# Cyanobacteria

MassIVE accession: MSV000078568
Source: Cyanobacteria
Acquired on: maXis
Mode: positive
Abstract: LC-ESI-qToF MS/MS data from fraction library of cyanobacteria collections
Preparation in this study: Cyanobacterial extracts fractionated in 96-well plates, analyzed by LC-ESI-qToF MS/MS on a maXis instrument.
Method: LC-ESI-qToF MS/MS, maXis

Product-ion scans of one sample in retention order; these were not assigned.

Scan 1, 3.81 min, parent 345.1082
98.972, 411 / 127.070, 431 / 129.987, 431 / 130.158, 509 / 133.087, 460 / 136.051, 470 / 147.115, 529 / 149.133, 480 / 150.103, 999 / 152.058, 431 / 163.109, 470 / 176.985, 539 / 201.170, 529 / 208.062, 568 / 219.173, 784 / 223.111, 441 / 224.910, 539 / 282.146, 597 / 305.113, 509 / 317.132, 558 / 343.155, 431 / 343.223, 774

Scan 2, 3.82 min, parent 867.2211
129.992, 65 / 158.962, 53 / 182.089, 63 / 203.088, 55 / 251.115, 50 / 252.131, 74 / 323.121, 54 / 345.168, 58 / 391.215, 60 / 437.192, 218 / 453.168, 999 / 453.261, 63 / 454.168, 323 / 455.168, 214 / 523.254, 49 / 739.052, 51 / 743.810, 53 / 753.787, 49 / 756.762, 49 / 763.742, 63 / 773.741, 51 / 780.938, 55

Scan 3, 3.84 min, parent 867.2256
132.988, 37 / 195.027, 37 / 266.946, 36 / 299.081, 36 / 305.308, 39 / 357.191, 46 / 422.128, 40 / 427.053, 52 / 437.191, 223 / 437.264, 48 / 438.195, 101 / 453.167, 999 / 454.170, 213 / 455.169, 74 / 456.171, 40 / 592.624, 36 / 663.894, 40 / 737.873, 36 / 745.565, 45 / 789.341, 39 / 800.721, 39 / 863.475, 38

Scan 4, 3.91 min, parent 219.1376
101.948, 227 / 111.117, 182 / 128.064, 243 / 133.096, 206 / 134.111, 210 / 134.939, 198 / 135.117, 318 / 138.036, 206 / 141.074, 235 / 147.125, 210 / 151.015, 198 / 161.095, 186 / 162.016, 190 / 164.934, 194 / 168.059, 182 / 175.111, 206 / 177.068, 248 / 179.145, 198 / 203.143, 838 / 204.146, 277 / 205.167, 194 / 217.104, 999

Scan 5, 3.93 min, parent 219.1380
95.089, 222 / 109.063, 195 / 115.048, 203 / 119.088, 172 / 121.103, 195 / 123.084, 172 / 129.124, 184 / 133.103, 302 / 145.063, 191 / 146.110, 279 / 147.079, 188 / 157.099, 199 / 161.095, 230 / 164.110, 188 / 165.075, 191 / 179.969, 211 / 188.123, 180 / 196.933, 184 / 197.976, 207 / 203.104, 195 / 203.141, 452 / 217.107, 999

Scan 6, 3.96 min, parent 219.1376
118.034, 218 / 119.087, 487 / 133.066, 218 / 134.028, 226 / 134.106, 222 / 143.090, 273 / 144.092, 329 / 147.085, 440 / 147.961, 201 / 155.082, 213 / 158.148, 218 / 160.124, 265 / 161.095, 470 / 161.130, 260 / 164.076, 248 / 170.114, 235 / 188.119, 354 / 191.164, 213 / 201.080, 239 / 203.146, 713 / 204.147, 316 / 217.104, 999

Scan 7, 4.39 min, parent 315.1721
85.923, 333 / 115.061, 299 / 133.064, 333 / 133.103, 272 / 144.092, 272 / 148.099, 279 / 171.118, 265 / 181.100, 265 / 185.101, 285 / 196.980, 326 / 201.012, 292 / 201.043, 285 / 211.064, 340 / 230.073, 347 / 259.161, 306 / 272.933, 381 / 276.737, 340 / 295.958, 381 / 296.289, 272 / 298.111, 265 / 313.175, 999 / 313.209, 754

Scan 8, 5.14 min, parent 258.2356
113.960, 238 / 133.085, 258 / 134.105, 258 / 136.084, 264 / 156.941, 316 / 176.969, 290 / 177.110, 355 / 181.057, 277 / 183.105, 296 / 191.918, 245 / 196.096, 400 / 201.085, 238 / 201.122, 258 / 209.050, 555 / 221.130, 271 / 241.164, 277 / 241.279, 303 / 244.153, 277 / 250.941, 284 / 256.181, 258 / 256.262, 999 / 256.296, 361

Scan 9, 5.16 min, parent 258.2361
84.893, 859 / 133.103, 806 / 149.128, 684 / 150.070, 877 / 161.097, 649 / 163.112, 614 / 171.117, 666 / 179.081, 684 / 185.090, 684 / 189.078, 736 / 205.092, 666 / 207.173, 771 / 219.104, 929 / 244.937, 894 / 256.260, 999 / 256.294, 701

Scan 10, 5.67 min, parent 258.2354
133.080, 236 / 145.978, 248 / 148.053, 248 / 151.076, 319 / 151.982, 272 / 161.024, 236 / 163.081, 354 / 170.977, 278 / 171.029, 230 / 173.151, 278 / 180.944, 278 / 188.097, 260 / 206.920, 349 / 209.102, 236 / 228.109, 213 / 240.062, 213 / 241.153, 225 / 254.929, 266 / 256.266, 414 / 256.299, 999

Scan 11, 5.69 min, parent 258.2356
99.993, 443 / 103.014, 295 / 113.962, 268 / 133.873, 295 / 167.145, 308 / 187.056, 389 / 187.149, 335 / 192.175, 308 / 202.969, 261 / 204.156, 416 / 210.131, 329 / 214.096, 322 / 214.912, 315 / 219.859, 376 / 224.081, 275 / 224.153, 329 / 228.094, 329 / 234.072, 288 / 238.256, 315 / 238.948, 302 / 256.259, 905 / 256.297, 999

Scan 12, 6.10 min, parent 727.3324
158.970, 999 / 191.032, 661 / 217.123, 645 / 283.948, 645 / 315.126, 538 / 325.060, 630 / 364.697, 845 / 369.934, 676 / 376.887, 645 / 385.290, 584 / 434.758, 984 / 435.256, 584 / 449.213, 538 / 462.231, 707 / 530.797, 569 / 541.205, 599 / 543.281, 615 / 570.762, 784 / 611.886, 554 / 646.741, 554 / 676.398, 707 / 723.515, 554

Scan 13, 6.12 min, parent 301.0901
117.072, 418 / 118.000, 294 / 157.900, 496 / 162.102, 426 / 185.091, 341 / 187.111, 310 / 192.948, 325 / 216.145, 310 / 224.108, 302 / 224.809, 294 / 229.027, 372 / 231.167, 341 / 239.986, 380 / 241.050, 317 / 241.152, 674 / 245.084, 387 / 245.243, 294 / 253.182, 287 / 258.281, 999 / 259.292, 387 / 283.204, 403 / 299.071, 380

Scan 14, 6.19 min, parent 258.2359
103.074, 803 / 165.125, 785 / 173.974, 678 / 177.160, 785 / 215.022, 624 / 234.949, 892 / 239.139, 820 / 241.161, 892 / 250.144, 999 / 256.157, 749 / 256.265, 642 / 256.297, 767

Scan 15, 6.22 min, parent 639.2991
125.092, 620 / 158.962, 551 / 165.128, 655 / 216.098, 517 / 227.064, 482 / 227.971, 655 / 235.905, 666 / 245.102, 563 / 256.954, 505 / 259.215, 494 / 271.150, 505 / 301.140, 999 / 339.130, 655 / 375.246, 517 / 463.043, 528 / 469.192, 563 / 516.845, 540 / 542.266, 528 / 553.295, 563 / 568.340, 494 / 614.399, 517 / 636.437, 540

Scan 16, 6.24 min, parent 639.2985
192.940, 809 / 203.100, 714 / 216.057, 618 / 261.122, 666 / 301.142, 650 / 304.967, 603 / 323.164, 634 / 359.259, 888 / 362.265, 682 / 421.221, 618 / 429.855, 825 / 432.918, 634 / 443.189, 714 / 472.098, 666 / 503.214, 793 / 503.866, 841 / 542.160, 666 / 551.776, 999 / 554.290, 920 / 618.452, 682 / 620.165, 698 / 636.347, 904

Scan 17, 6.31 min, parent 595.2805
141.050, 595 / 142.059, 544 / 161.097, 595 / 178.120, 633 / 214.113, 557 / 243.128, 695 / 288.922, 582 / 307.150, 557 / 333.212, 569 / 392.882, 671 / 393.876, 544 / 396.024, 595 / 432.516, 645 / 440.328, 569 / 455.257, 695 / 463.009, 557 / 486.142, 633 / 503.147, 695 / 524.743, 607 / 575.406, 620 / 592.437, 633 / 595.285, 999

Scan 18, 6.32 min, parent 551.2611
111.047, 407 / 138.064, 378 / 162.099, 369 / 185.080, 437 / 186.088, 611 / 215.090, 999 / 232.929, 398 / 287.143, 369 / 316.944, 495 / 331.174, 524 / 422.848, 388 / 423.278, 407 / 425.229, 727 / 436.050, 378 / 440.199, 417 / 465.250, 417 / 491.232, 398 / 521.966, 446 / 522.248, 456 / 528.493, 388 / 548.371, 514 / 549.188, 427

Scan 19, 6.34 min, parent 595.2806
109.852, 398 / 165.088, 345 / 183.106, 416 / 203.125, 389 / 206.054, 407 / 213.110, 407 / 220.926, 416 / 234.118, 398 / 251.175, 354 / 287.149, 999 / 295.163, 389 / 323.222, 424 / 331.166, 389 / 342.890, 354 / 356.898, 363 / 370.201, 354 / 371.129, 460 / 528.704, 363 / 551.878, 371 / 559.328, 371 / 562.792, 424 / 575.397, 389

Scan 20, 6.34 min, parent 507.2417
131.086, 698 / 140.069, 714 / 173.872, 650 / 183.095, 666 / 210.922, 999 / 215.084, 682 / 220.952, 634 / 259.118, 714 / 318.164, 618 / 323.197, 698 / 335.053, 634 / 337.158, 682 / 381.184, 634 / 392.239, 650 / 420.992, 698 / 421.217, 888 / 422.224, 888 / 423.213, 618 / 437.237, 634 / 458.993, 650 / 487.358, 634 / 505.303, 730

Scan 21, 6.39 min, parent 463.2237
133.981, 594 / 156.080, 702 / 161.021, 594 / 177.112, 567 / 186.085, 742 / 204.984, 608 / 227.109, 688 / 289.151, 594 / 290.904, 594 / 316.129, 580 / 321.174, 567 / 326.881, 634 / 327.947, 688 / 371.251, 608 / 377.199, 756 / 380.829, 580 / 416.244, 608 / 417.146, 580 / 418.969, 621 / 419.178, 999 / 438.137, 702 / 458.472, 662

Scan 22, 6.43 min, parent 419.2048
107.964, 758 / 156.013, 810 / 166.094, 982 / 226.133, 827 / 226.951, 810 / 261.131, 810 / 273.159, 741 / 275.163, 741 / 282.116, 810 / 282.919, 706 / 321.092, 775 / 333.139, 792 / 333.172, 844 / 338.929, 999 / 341.988, 775 / 349.191, 775 / 353.181, 844 / 357.131, 792 / 357.236, 827 / 362.772, 982 / 381.346, 758 / 402.198, 723

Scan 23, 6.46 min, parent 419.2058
105.068, 494 / 155.067, 999 / 165.128, 563 / 200.129, 471 / 203.250, 597 / 219.134, 482 / 226.950, 448 / 227.072, 551 / 227.202, 482 / 239.144, 620 / 243.864, 448 / 293.143, 540 / 293.200, 505 / 295.122, 666 / 299.163, 448 / 349.057, 540 / 350.889, 459 / 359.033, 471 / 362.920, 528 / 375.886, 505 / 381.152, 482 / 417.220, 482

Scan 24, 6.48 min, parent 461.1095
127.039, 949 / 144.862, 666 / 153.056, 749 / 172.059, 733 / 173.086, 666 / 188.100, 866 / 199.089, 816 / 227.074, 882 / 239.887, 749 / 291.067, 700 / 313.178, 916 / 324.192, 766 / 328.091, 799 / 337.915, 816 / 350.147, 700 / 379.363, 849 / 401.113, 749 / 440.253, 816 / 441.324, 999 / 452.247, 966 / 452.755, 716 / 459.170, 833

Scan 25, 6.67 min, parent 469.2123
123.046, 463 / 132.986, 304 / 177.111, 326 / 227.010, 311 / 245.118, 311 / 285.159, 362 / 306.961, 413 / 307.872, 311 / 331.227, 297 / 332.943, 369 / 340.939, 340 / 343.212, 348 / 366.915, 304 / 392.219, 362 / 409.241, 405 / 416.175, 297 / 444.237, 297 / 466.313, 304 / 466.536, 731 / 467.184, 297 / 467.290, 340 / 467.534, 999

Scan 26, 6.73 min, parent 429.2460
146.079, 403 / 156.951, 480 / 158.962, 384 / 166.094, 355 / 202.977, 374 / 214.087, 394 / 226.950, 999 / 245.114, 374 / 336.412, 442 / 355.811, 403 / 359.179, 423 / 361.230, 355 / 362.931, 394 / 365.270, 336 / 383.252, 413 / 385.215, 346 / 403.860, 346

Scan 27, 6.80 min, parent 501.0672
70.008, 435 / 116.066, 469 / 123.117, 426 / 124.050, 478 / 172.112, 999 / 177.107, 469 / 226.954, 513 / 236.061, 478 / 294.934, 408 / 300.052, 556 / 323.157, 704 / 371.174, 452 / 375.087, 478 / 390.101, 408 / 405.017, 408 / 430.907, 435 / 458.170, 426 / 463.279, 426 / 477.235, 539 / 487.019, 452 / 490.755, 513 / 498.383, 487

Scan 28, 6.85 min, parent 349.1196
133.105, 999 / 163.997, 649 / 177.025, 876 / 215.104, 771 / 299.159, 613 / 300.054, 842 / 304.258, 613 / 306.877, 824 / 309.203, 806 / 311.206, 754 / 347.142, 509 / 347.253, 683

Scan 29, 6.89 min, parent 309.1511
143.028, 941 / 147.125, 784 / 168.093, 862 / 186.887, 686 / 189.054, 803 / 199.165, 706 / 204.107, 745 / 221.157, 980 / 242.929, 725 / 258.872, 941 / 265.098, 921 / 267.189, 686 / 269.223, 901 / 270.135, 999 / 307.227, 706

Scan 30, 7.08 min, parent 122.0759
103.955, 382 / 103.980, 211 / 105.054, 166 / 106.065, 999 / 107.073, 697 / 119.933, 166 / 120.082, 203

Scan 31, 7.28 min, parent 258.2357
96.957, 371 / 136.072, 336 / 143.994, 389 / 145.102, 354 / 187.029, 309 / 188.127, 354 / 195.114, 309 / 197.031, 530 / 214.936, 522 / 232.131, 468 / 235.894, 327 / 239.083, 398 / 240.272, 309 / 256.135, 415 / 256.261, 964 / 256.298, 999

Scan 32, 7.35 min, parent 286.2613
95.089, 525 / 107.083, 363 / 112.077, 454 / 123.116, 545 / 143.145, 535 / 158.121, 434 / 159.113, 404 / 161.128, 394 / 183.149, 504 / 189.165, 343 / 199.143, 353 / 207.171, 283 / 220.926, 434 / 231.213, 485 / 239.201, 999 / 240.207, 363 / 243.228, 485 / 244.141, 464 / 263.941, 303 / 268.299, 485 / 284.294, 636

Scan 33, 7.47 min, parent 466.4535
102.067, 562 / 111.080, 500 / 164.924, 468 / 166.094, 593 / 177.115, 500 / 214.250, 468 / 233.190, 437 / 242.284, 437 / 279.115, 500 / 283.022, 541 / 293.207, 448 / 294.216, 437 / 341.182, 500 / 356.157, 614 / 374.152, 510 / 400.998, 583 / 406.187, 437 / 413.730, 458 / 456.289, 552 / 463.292, 999 / 463.775, 614 / 464.302, 697

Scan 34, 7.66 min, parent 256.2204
71.099, 678 / 111.114, 886 / 115.976, 716 / 116.109, 791 / 119.083, 867 / 129.075, 773 / 133.984, 810 / 161.138, 867 / 171.952, 924 / 177.916, 754 / 195.910, 961 / 200.200, 886 / 201.162, 660 / 204.916, 773 / 210.117, 678 / 213.006, 848 / 214.123, 716 / 214.920, 999 / 215.175, 716 / 236.943, 810 / 239.148, 886

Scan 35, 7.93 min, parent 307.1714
123.113, 144 / 128.950, 153 / 137.098, 134 / 147.122, 128 / 161.054, 121 / 170.109, 121 / 195.856, 144 / 199.033, 156 / 227.902, 118 / 238.877, 153 / 259.242, 798 / 260.244, 115 / 263.908, 124 / 277.071, 144 / 287.196, 121 / 287.240, 140 / 292.182, 131 / 304.241, 115 / 305.102, 156 / 305.159, 999 / 305.254, 230 / 305.332, 115

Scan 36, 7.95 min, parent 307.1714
107.100, 103 / 125.059, 93 / 135.083, 103 / 135.118, 103 / 139.107, 91 / 149.022, 120 / 162.158, 101 / 172.093, 103 / 198.248, 89 / 205.187, 89 / 225.933, 89 / 227.878, 89 / 250.035, 87 / 259.240, 225 / 268.307, 91 / 277.208, 109 / 278.236, 87 / 283.164, 126 / 284.149, 103 / 293.746, 134 / 305.157, 999 / 305.242, 184

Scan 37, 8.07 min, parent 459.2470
91.055, 143 / 105.071, 146 / 121.067, 243 / 122.073, 157 / 137.119, 163 / 145.102, 132 / 149.133, 138 / 157.069, 177 / 160.091, 182 / 173.136, 138 / 177.128, 317 / 213.125, 290 / 229.163, 138 / 230.007, 143 / 276.154, 135 / 293.149, 127 / 295.209, 464 / 296.218, 130 / 339.952, 143 / 403.263, 345 / 430.718, 132 / 457.351, 999

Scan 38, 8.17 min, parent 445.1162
121.105, 346 / 127.149, 353 / 129.990, 323 / 133.085, 346 / 139.069, 400 / 188.081, 469 / 226.954, 999 / 238.020, 400 / 251.197, 369 / 260.062, 369 / 288.144, 377 / 289.136, 353 / 303.149, 323 / 308.897, 377 / 361.156, 330 / 379.965, 384 / 384.188, 338 / 402.099, 422 / 442.327, 392 / 442.365, 446 / 443.309, 492 / 443.475, 346

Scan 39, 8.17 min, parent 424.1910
103.065, 82 / 105.071, 999 / 106.074, 63 / 122.104, 66 / 179.177, 64 / 184.074, 71 / 201.018, 66 / 202.083, 66 / 220.950, 96 / 223.090, 146 / 225.127, 209 / 232.102, 239 / 233.099, 75 / 295.205, 86 / 301.158, 393 / 302.167, 149 / 329.192, 159 / 341.139, 79 / 359.052, 86 / 365.321, 79 / 385.232, 88 / 421.207, 68

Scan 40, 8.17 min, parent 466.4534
105.067, 896 / 181.097, 689 / 219.106, 844 / 223.123, 999 / 242.285, 740 / 251.144, 723 / 258.889, 706 / 275.897, 637 / 286.307, 671 / 302.158, 637 / 317.207, 706 / 327.923, 792 / 347.253, 844 / 386.393, 671 / 393.107, 758 / 393.707, 689 / 413.805, 878 / 416.367, 689 / 463.246, 654 / 463.294, 758 / 463.923, 671 / 464.172, 982

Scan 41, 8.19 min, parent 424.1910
103.058, 337 / 105.071, 999 / 106.075, 150 / 147.084, 118 / 154.058, 74 / 184.069, 237 / 193.077, 484 / 197.092, 125 / 202.084, 80 / 203.094, 92 / 223.096, 339 / 225.126, 283 / 226.795, 91 / 232.099, 633 / 236.971, 80 / 251.141, 94 / 288.928, 181 / 301.156, 203 / 302.160, 112 / 329.191, 444 / 421.271, 83 / 422.205, 76

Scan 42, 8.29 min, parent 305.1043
105.073, 680 / 158.126, 594 / 158.963, 535 / 165.093, 666 / 178.118, 521 / 218.960, 753 / 219.057, 521 / 231.095, 999 / 241.075, 738 / 258.898, 565 / 303.073, 594 / 303.104, 362 / 303.201, 507 / 303.232, 521

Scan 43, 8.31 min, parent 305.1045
95.085, 683 / 121.041, 683 / 135.002, 789 / 149.031, 806 / 161.135, 754 / 182.950, 806 / 194.123, 631 / 202.086, 999 / 206.915, 771 / 218.072, 683 / 223.245, 631 / 225.129, 999 / 237.926, 806 / 241.122, 666 / 247.207, 631 / 262.900, 736 / 270.889, 771 / 302.886, 631 / 303.007, 771 / 303.141, 806

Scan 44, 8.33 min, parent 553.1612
117.996, 272 / 128.010, 238 / 157.102, 233 / 216.916, 216 / 231.168, 284 / 285.301, 301 / 299.870, 278 / 312.317, 307 / 325.283, 312 / 340.373, 284 / 361.149, 238 / 418.881, 227 / 420.190, 272 / 421.880, 227 / 472.497, 284 / 485.293, 233 / 486.789, 267 / 493.243, 312 / 506.950, 250 / 535.301, 227 / 551.240, 227 / 551.357, 999

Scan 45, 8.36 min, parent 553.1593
142.062, 346 / 158.973, 330 / 165.126, 306 / 220.942, 346 / 223.133, 411 / 226.951, 999 / 243.132, 411 / 371.230, 435 / 417.880, 322 / 418.865, 322 / 419.179, 967 / 419.880, 443 / 421.745, 427 / 469.931, 403 / 484.294, 403 / 487.312, 338 / 519.302, 395 / 527.992, 354 / 529.360, 330 / 550.604, 371 / 551.226, 451 / 551.350, 846

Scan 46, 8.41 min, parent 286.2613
105.070, 258 / 135.115, 236 / 137.103, 242 / 147.115, 387 / 158.103, 258 / 187.150, 516 / 189.172, 301 / 190.172, 258 / 194.161, 263 / 199.151, 312 / 199.179, 338 / 201.161, 242 / 213.154, 274 / 215.187, 295 / 218.919, 301 / 220.938, 274 / 224.174, 295 / 264.976, 279 / 268.313, 263 / 269.227, 500 / 270.227, 269 / 284.294, 999

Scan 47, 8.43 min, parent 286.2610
95.083, 228 / 107.083, 269 / 109.103, 191 / 131.992, 195 / 133.106, 191 / 143.090, 269 / 147.119, 237 / 150.146, 200 / 161.094, 999 / 163.150, 223 / 175.150, 293 / 203.180, 195 / 213.171, 242 / 216.918, 191 / 217.100, 274 / 220.933, 283 / 235.164, 242 / 261.077, 195 / 267.204, 191 / 268.292, 232 / 284.290, 483 / 284.330, 242

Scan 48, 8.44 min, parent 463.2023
169.127, 784 / 221.115, 803 / 226.957, 725 / 230.929, 999 / 249.274, 705 / 402.211, 784 / 405.286, 901 / 407.352, 705 / 423.172, 725 / 460.329, 901 / 461.326, 882

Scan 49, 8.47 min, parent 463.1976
155.109, 626 / 158.963, 596 / 168.990, 552 / 201.119, 612 / 217.194, 582 / 221.145, 716 / 227.182, 582 / 242.282, 626 / 297.229, 522 / 302.325, 805 / 323.186, 522 / 327.932, 626 / 357.200, 522 / 387.850, 686 / 393.206, 642 / 405.271, 805 / 406.305, 567 / 447.276, 999 / 452.786, 820 / 460.794, 880 / 461.263, 656 / 461.344, 716

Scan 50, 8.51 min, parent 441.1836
82.040, 89 / 100.073, 98 / 157.012, 98 / 158.960, 107 / 217.124, 103 / 271.105, 116 / 275.114, 89 / 300.156, 85 / 302.890, 82 / 347.157, 85 / 382.265, 85 / 393.210, 78 / 396.108, 87 / 397.190, 80 / 399.210, 999 / 400.222, 203 / 401.203, 54 / 402.218, 100 / 406.205, 109 / 438.241, 94 / 438.289, 136

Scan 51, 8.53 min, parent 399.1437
156.137, 999 / 243.070, 590

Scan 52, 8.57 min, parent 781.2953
194.181, 83 / 218.916, 104 / 244.079, 104 / 245.059, 94 / 259.154, 108 / 265.962, 96 / 309.271, 100 / 320.879, 126 / 329.846, 85 / 362.932, 98 / 399.212, 999 / 400.212, 796 / 401.210, 739 / 402.207, 480 / 402.793, 87 / 403.208, 130 / 405.194, 90 / 419.202, 83 / 419.312, 102 / 495.304, 83 / 677.429, 104 / 699.480, 146

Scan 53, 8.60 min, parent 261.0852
159.101, 427 / 179.084, 460 / 183.071, 427 / 187.054, 415 / 212.266, 516 / 222.996, 516 / 240.125, 606 / 248.872, 393 / 253.091, 483 / 259.017, 415 / 259.079, 999 / 259.113, 640 / 259.145, 472 / 259.251, 527 / 259.284, 595

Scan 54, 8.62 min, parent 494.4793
141.169, 505 / 167.140, 563 / 194.203, 528 / 226.952, 758 / 242.282, 517 / 267.076, 482 / 274.939, 448 / 283.268, 448 / 288.918, 999 / 291.228, 654 / 314.855, 505 / 329.149, 471 / 410.210, 448 / 414.323, 505 / 437.244, 471 / 461.282, 448 / 462.172, 574 / 471.766, 436 / 486.112, 448 / 491.307, 436 / 492.151, 448 / 492.552, 471

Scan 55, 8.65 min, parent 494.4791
133.085, 122 / 166.084, 153 / 179.107, 151 / 226.950, 130 / 262.155, 156 / 263.159, 113 / 274.857, 142 / 283.267, 107 / 283.827, 119 / 288.922, 171 / 291.238, 159 / 349.244, 127 / 362.919, 133 / 425.172, 127 / 435.287, 999 / 436.290, 179 / 479.348, 139 / 485.195, 119 / 489.814, 179 / 491.731, 156 / 492.276, 165 / 492.801, 136

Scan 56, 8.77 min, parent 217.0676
105.065, 529 / 149.116, 540 / 166.118, 634 / 174.004, 423 / 215.088, 470 / 215.124, 999 / 215.152, 517

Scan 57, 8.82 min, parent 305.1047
149.024, 445 / 174.900, 554 / 184.877, 478 / 234.990, 521 / 240.878, 413 / 283.231, 521 / 284.190, 445 / 289.205, 413 / 303.103, 999 / 303.149, 456

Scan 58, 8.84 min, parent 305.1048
150.024, 500 / 165.132, 440 / 199.973, 535 / 208.904, 440 / 238.906, 642 / 264.022, 416 / 280.874, 571 / 285.197, 535 / 303.107, 892 / 303.140, 999

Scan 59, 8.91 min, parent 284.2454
102.091, 984 / 102.130, 647 / 107.969, 676 / 128.109, 764 / 130.160, 999 / 153.126, 602 / 186.197, 779 / 187.152, 661 / 215.181, 573 / 215.204, 867 / 215.894, 617 / 230.947, 602 / 233.151, 647 / 241.877, 558 / 243.881, 764 / 265.258, 470 / 268.296, 647 / 282.139, 514

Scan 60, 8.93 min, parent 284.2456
97.067, 473 / 98.963, 607 / 129.073, 540 / 133.106, 756 / 137.135, 635 / 163.148, 500 / 168.142, 648 / 169.977, 500 / 191.175, 526 / 205.818, 473 / 225.879, 648 / 236.894, 621 / 259.209, 540 / 260.073, 999 / 269.309, 513 / 272.059, 594 / 273.256, 513 / 282.270, 473
